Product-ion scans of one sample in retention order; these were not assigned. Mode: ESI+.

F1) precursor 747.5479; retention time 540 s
745.5748;100
709.3907;61
636.4664;29
635.4650;67
634.4543;18
523.3303;39
521.3149;37

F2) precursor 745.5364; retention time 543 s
636.4731;24
635.4730;54
634.4646;41
633.4536;100
522.3251;38
521.3181;90
409.1933;33

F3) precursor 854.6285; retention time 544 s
852.9095;31
852.6094;40
851.6130;48
850.6142;19
745.5758;40
743.5596;51
742.5523;100
631.4250;24
630.4159;53

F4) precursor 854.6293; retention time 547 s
854.6345;100
852.5568;4
851.5636;12
743.5112;15
742.5104;27
631.3766;5
630.3766;9
518.2618;7

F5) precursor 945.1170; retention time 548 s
945.1208;100
942.6862;4
941.6847;11
834.5922;4
374.1342;4
311.2754;3

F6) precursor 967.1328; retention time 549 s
967.1357;100
965.6057;5
858.5369;3
857.5247;4
311.2833;5

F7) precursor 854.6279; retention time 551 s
852.4923;16
851.4943;20
744.4542;11
743.4552;38
742.4495;100
631.3288;16
630.3344;38
518.2132;18

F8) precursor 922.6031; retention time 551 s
855.5778;77
817.5350;100
311.2484;80
283.2232;89

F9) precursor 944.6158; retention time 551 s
942.6317;58
941.8792;30
941.6072;100
940.5892;43
834.5261;32
833.5286;57
374.1052;33
311.2530;41
283.2271;39

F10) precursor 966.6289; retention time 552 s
858.4691;97
283.2258;100

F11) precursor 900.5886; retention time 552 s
897.8632;66
897.5103;100
896.5075;48
311.2472;71
283.2253;64

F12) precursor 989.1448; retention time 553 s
987.5592;100

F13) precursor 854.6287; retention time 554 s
852.5435;12
851.5294;27
850.5264;11
743.4950;39
742.4898;100
631.3626;19
630.3683;38
612.3557;12
518.2393;24
500.2301;13

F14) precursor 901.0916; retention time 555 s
899.5845;85
898.5429;60
897.5635;100
311.2702;53
283.2426;70

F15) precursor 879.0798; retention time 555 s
877.5396;100
877.1974;40
876.8559;35
311.2718;26

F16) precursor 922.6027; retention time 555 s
920.8867;59
857.0412;51
854.6136;49
311.2674;100
283.2326;49

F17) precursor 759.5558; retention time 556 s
757.3794;12
649.4204;13
648.4246;51
647.4170;100
537.3002;5
536.2986;27
535.2935;67
517.2796;12
423.1716;16
405.1590;7

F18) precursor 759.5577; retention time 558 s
649.4836;8
648.4731;38
647.4717;100
536.3412;15
535.3374;51
517.3264;11
424.2065;4
423.2060;15
405.1916;7

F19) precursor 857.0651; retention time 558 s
854.6832;100
853.9222;6
853.6137;13
744.5693;7
743.5565;14
742.5524;31
631.4220;9
630.4136;18
518.2831;17
311.2973;13
283.2650;7

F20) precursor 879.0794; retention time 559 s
877.2609;84
311.2887;100
283.2561;98

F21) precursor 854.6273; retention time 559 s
852.5968;45
851.5976;47
850.6052;26
743.5541;39
742.5480;100
630.4196;63
612.4099;24
283.2617;31

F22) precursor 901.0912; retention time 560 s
901.1462;100
900.6461;94
900.1447;5

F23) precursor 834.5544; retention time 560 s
832.8985;100
311.2979;64
283.2684;45

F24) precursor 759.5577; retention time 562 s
649.4673;11
648.4649;41
647.4620;100
537.3372;4
536.3320;19
535.3280;66
517.3156;10
424.2026;6
423.1972;22
405.1890;6

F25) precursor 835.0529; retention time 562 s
833.2188;100
832.8974;55
311.2899;44

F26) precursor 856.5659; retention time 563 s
854.6614;100
853.5942;53
853.2393;31
852.5986;47
742.5402;25
311.2851;25

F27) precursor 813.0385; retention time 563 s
810.5439;92
809.5529;86
311.2963;100

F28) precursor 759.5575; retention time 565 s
649.4584;10
648.4526;50
647.4501;100
536.3235;19
535.3208;53
517.3067;8
424.1855;5
423.1924;16
405.1804;8

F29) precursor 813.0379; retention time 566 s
810.5233;60
809.5477;100
809.1983;71

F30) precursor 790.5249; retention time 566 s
788.8338;100

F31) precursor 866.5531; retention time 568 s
864.5673;11
863.5769;23
863.2232;5
862.9003;5
862.5712;11
761.5849;19
760.5784;49
759.5751;100
648.4490;5
647.4473;14

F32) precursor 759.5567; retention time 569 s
649.4777;11
648.4756;44
647.4739;100
536.3426;21
535.3393;51
517.3312;8
423.2067;15
405.1888;7

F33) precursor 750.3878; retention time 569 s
712.4097;14
711.4094;55
710.4125;43
709.4104;100
695.3771;5
694.3793;6
693.3749;12

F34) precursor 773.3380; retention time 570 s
770.5580;16
770.0729;33
769.5596;72
769.0640;28
768.5558;13
529.1511;16
474.0883;25
473.0869;95
418.0233;13
417.0179;100
401.2300;17
360.9543;40
345.1642;20
289.1009;20

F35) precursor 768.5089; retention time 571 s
766.5367;43
765.8489;37
765.5306;68
765.1862;75
764.8622;100
417.0127;33

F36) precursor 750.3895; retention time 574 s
746.4839;6
712.4299;15
711.4297;56
710.4336;48
709.4298;100
695.3974;6
694.4000;5
693.3961;8

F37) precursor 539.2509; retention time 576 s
537.6577;17
537.3191;100
518.3109;14
517.9711;12
508.2960;19
472.7813;29
472.2812;44
276.2738;15

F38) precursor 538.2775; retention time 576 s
518.2802;18
517.9533;23
514.3002;35
513.9644;21
513.6262;43
513.2921;100
501.2762;18
493.2753;18
472.7695;27
472.2670;55
469.2631;19

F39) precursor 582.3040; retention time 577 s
580.3709;18
562.3253;30
561.9799;63
557.9844;20
557.6573;30
557.3170;22
552.3086;18
546.3055;18
545.8021;19
545.3049;32
538.3092;21
537.6335;24
537.3030;20
517.2893;23
516.7943;21
516.2991;100
513.2940;21

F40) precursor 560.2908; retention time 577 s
558.3328;20
557.9960;27
557.6577;72
557.3247;100
556.9803;22
556.6473;15
537.9723;22
537.6392;23
537.3003;63
523.2842;26
513.9606;14
513.2950;61
494.7874;14
494.2781;54

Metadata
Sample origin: Pseudomonas fluorescens
Mass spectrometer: micrOTOF-Q II
Study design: Extracts from many Pseudomonas fluorescens isolates from wheat were profiled by mass spectrometry to survey specialized metabolites. The runs are individual isolates with no experimental intervention.
This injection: method: micrOTOF-Q II; material: bacterial culture extract
Dataset: 370 UK Pseudomonas
